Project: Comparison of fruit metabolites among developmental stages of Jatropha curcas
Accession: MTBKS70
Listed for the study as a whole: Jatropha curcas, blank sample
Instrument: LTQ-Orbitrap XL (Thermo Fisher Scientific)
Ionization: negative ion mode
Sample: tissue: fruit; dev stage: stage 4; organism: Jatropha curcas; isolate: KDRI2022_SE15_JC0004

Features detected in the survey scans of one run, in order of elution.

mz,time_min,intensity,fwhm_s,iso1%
564.228,15.09,3.7e5,9,-
366.082,15.09,2.7e5,9,27
398.166,15.09,2.5e5,9,-
308.098,15.09,2.1e5,7,-
442.066,15.09,1.9e5,10,-
1048.428,15.09,1.8e5,9,73
832.497,15.09,1.3e5,7,43
587.207,15.09,1.3e5,10,-
459.194,15.09,1.2e5,7,-
475.144,15.09,1.1e5,14,-
352.124,15.09,1.0e5,9,-
316.070,15.09,9.8e4,9,-
362.145,15.09,9.7e4,9,-
429.139,15.09,9.7e4,9,-
648.249,15.09,8.9e4,5,-
236.056,15.09,7.9e4,10,-
585.222,15.09,7.9e4,7,-
456.134,15.09,7.8e4,7,-
528.228,15.12,3.8e5,7,-
286.090,15.12,1.3e5,7,-
218.099,15.12,1.2e5,9,-
498.218,15.14,1.7e5,7,-
368.098,15.14,1.4e5,21,-
401.108,15.17,4.9e5,9,16
414.139,15.17,3.2e5,9,-
1092.295,15.17,1.4e5,26,41
628.216,15.17,1.4e5,9,-
345.082,15.17,1.1e5,9,-
499.076,15.17,7.5e4,7,-
143.035,15.20,4.1e5,19,-
550.176,15.20,1.7e5,10,42
659.180,15.20,8.7e4,5,-
569.171,15.20,8.3e4,11,-
699.216,15.20,7.4e4,5,-
680.175,15.23,6.3e5,9,24
151.040,15.23,5.8e5,11,8
169.014,15.23,4.7e5,7,-
544.138,15.23,4.4e5,11,29
377.072,15.23,3.9e5,7,-
527.103,15.23,3.4e5,7,22
255.062,15.23,2.7e5,11,-
551.035,15.23,2.5e5,9,-
367.043,15.23,2.4e5,11,-
369.045,15.23,2.1e5,14,-
241.035,15.23,2.1e5,11,-
394.062,15.23,1.8e5,9,-
414.998,15.23,1.7e5,9,-
391.066,15.23,1.6e5,7,-
553.032,15.23,1.4e5,9,-
416.995,15.23,1.3e5,9,-
1025.354,15.23,1.1e5,11,-
350.109,15.23,9.7e4,63,-
121.029,15.23,9.2e4,9,-
375.092,15.23,8.2e4,9,-
664.216,15.23,7.5e4,7,-
315.108,15.26,3.3e5,9,-
381.139,15.26,1.6e5,7,-
361.113,15.26,1.1e5,9,-
483.076,15.29,3.6e5,9,21
571.070,15.29,2.0e5,246,-
1321.647,15.29,1.4e5,19,-
230.012,15.29,9.7e4,7,-
669.092,15.29,9.4e4,9,-
425.165,15.32,2.7e5,9,-
529.154,15.32,2.0e5,7,-
144.992,15.32,8.2e4,60,-
439.054,15.35,3.0e5,9,-
351.129,15.35,2.6e5,11,-
575.118,15.35,1.0e5,9,-
385.081,15.35,1.0e5,9,-
341.090,15.38,5.4e5,9,11
563.160,15.38,2.2e5,9,-
373.113,15.38,1.3e5,9,-
505.154,15.38,1.2e5,9,-
529.174,15.38,8.3e4,18,-
721.175,15.41,2.8e5,11,-
648.221,15.41,1.7e5,9,-
261.007,15.44,7.0e5,9,13
331.103,15.44,3.1e5,7,-
680.211,15.44,1.7e5,9,-
245.066,15.44,1.4e5,9,-
454.570,15.44,9.9e4,28,-
551.071,15.44,9.8e4,7,-
333.064,15.44,7.6e4,11,-
868.240,15.47,3.9e5,9,105
759.197,15.47,3.2e5,11,39
113.024,15.47,1.8e5,60,-
867.232,15.47,1.5e5,9,-
353.000,15.47,8.9e4,7,-
913.238,15.47,8.9e4,11,34
381.139,15.50,7.1e5,9,12
480.143,15.50,4.5e5,11,14
395.155,15.50,2.5e5,9,-
474.106,15.50,1.6e5,7,-
478.127,15.50,1.5e5,12,23
184.061,15.50,1.4e5,11,-
351.003,15.50,1.0e5,12,-
961.360,15.50,9.3e4,7,-
415.219,15.50,7.8e4,7,-
484.156,15.50,7.4e4,7,-
129.019,15.53,4.2e5,14,7
206.045,15.53,1.1e5,11,-
175.024,15.53,9.4e4,14,-
391.123,15.53,8.7e4,11,-
414.103,15.56,6.0e5,11,15
533.150,15.56,2.6e5,9,27
818.075,15.56,2.2e5,99,-
717.206,15.56,1.8e5,9,-
299.076,15.56,1.1e5,9,-
368.098,15.56,9.5e4,9,-
461.128,15.59,6.9e5,9,24
831.087,15.59,4.3e5,12,41
507.134,15.59,2.6e5,9,22
830.181,15.59,1.9e5,18,16
173.045,15.59,1.3e5,12,-
722.183,15.59,1.3e5,9,55
810.237,15.59,1.1e5,7,-
199.076,15.59,7.9e4,46,-
546.153,15.61,3.8e5,11,25
525.193,15.61,2.6e5,7,-
346.023,15.61,2.0e5,9,-
397.186,15.61,1.7e5,9,-
417.014,15.61,1.6e5,11,-
419.011,15.61,1.3e5,11,-
243.050,15.61,1.3e5,9,-
395.097,15.61,1.2e5,7,-
659.181,15.61,1.1e5,7,-
211.024,15.61,1.1e5,9,-
813.076,15.61,9.1e4,16,-
1027.370,15.61,8.8e4,12,73
1297.730,15.61,7.8e4,9,78
513.144,15.61,7.7e4,12,-
817.072,15.64,4.7e5,95,-
515.139,15.64,2.1e5,9,-
483.076,15.64,8.4e4,12,-
795.212,15.64,7.6e4,7,126
435.095,15.67,1.5e5,9,-
643.186,15.67,1.4e5,9,-
315.071,15.67,1.3e5,9,-
549.055,15.67,1.1e5,9,-
527.138,15.67,8.3e4,9,-
329.087,15.70,5.7e5,9,14
885.243,15.70,3.3e5,14,52
660.396,15.70,2.6e5,256,-
678.195,15.70,2.2e5,9,-
167.035,15.70,1.6e5,11,-
365.064,15.70,1.0e5,9,-
835.352,15.73,1.1e5,44,-
359.097,15.73,1.1e5,7,-
279.084,15.73,7.6e4,7,-
432.062,15.73,7.3e4,85,-
164.950,15.76,1.9e5,337,-
1319.647,15.76,1.9e5,247,-
351.119,15.76,7.5e4,7,-
1147.690,15.79,2.0e5,254,30
642.308,15.79,9.2e4,11,-
698.213,15.82,4.4e5,69,22
793.196,15.82,1.8e5,9,64
351.071,15.82,1.5e5,9,-
699.205,15.82,1.1e5,86,-
153.019,15.82,9.0e4,12,-
304.112,15.85,2.9e5,283,-
147.030,15.85,1.0e5,77,-
416.088,15.85,9.1e4,86,-
554.132,15.85,8.8e4,9,-
659.181,15.88,6.9e5,7,28
451.123,15.88,3.4e5,9,-
613.175,15.88,2.9e5,9,-
285.024,15.88,2.3e5,11,-
528.164,15.88,2.2e5,137,-
113.024,15.88,1.9e5,67,-
759.196,15.91,1.6e5,12,35
369.045,15.91,1.6e5,11,-
317.069,15.91,1.5e5,12,-
233.066,15.91,8.2e4,11,-
425.165,15.94,9.8e4,11,-
315.071,15.97,2.6e5,9,-
962.496,15.97,2.1e5,246,-
345.082,15.97,1.8e5,9,-
744.263,15.97,1.3e5,9,22
215.032,15.97,9.9e4,72,-
444.921,15.97,8.3e4,54,-
403.123,16.00,5.8e5,9,17
219.965,16.00,5.2e5,520,-
254.938,16.00,9.3e4,51,-
706.226,16.00,7.7e4,7,-
805.239,16.03,5.2e5,7,37
195.029,16.03,3.7e5,11,-
759.233,16.03,3.3e5,7,26
793.184,16.03,9.8e4,9,102
1155.295,16.03,9.4e4,11,-
369.121,16.03,8.7e4,7,-
1031.300,16.03,8.2e4,9,-
1108.341,16.03,7.9e4,7,-
221.962,16.06,3.3e5,519,-
492.171,16.06,3.0e5,9,-
322.122,16.06,1.7e5,341,-
1450.793,16.06,1.1e5,69,-
1322.648,16.06,1.0e5,121,-
281.957,16.06,8.6e4,86,-
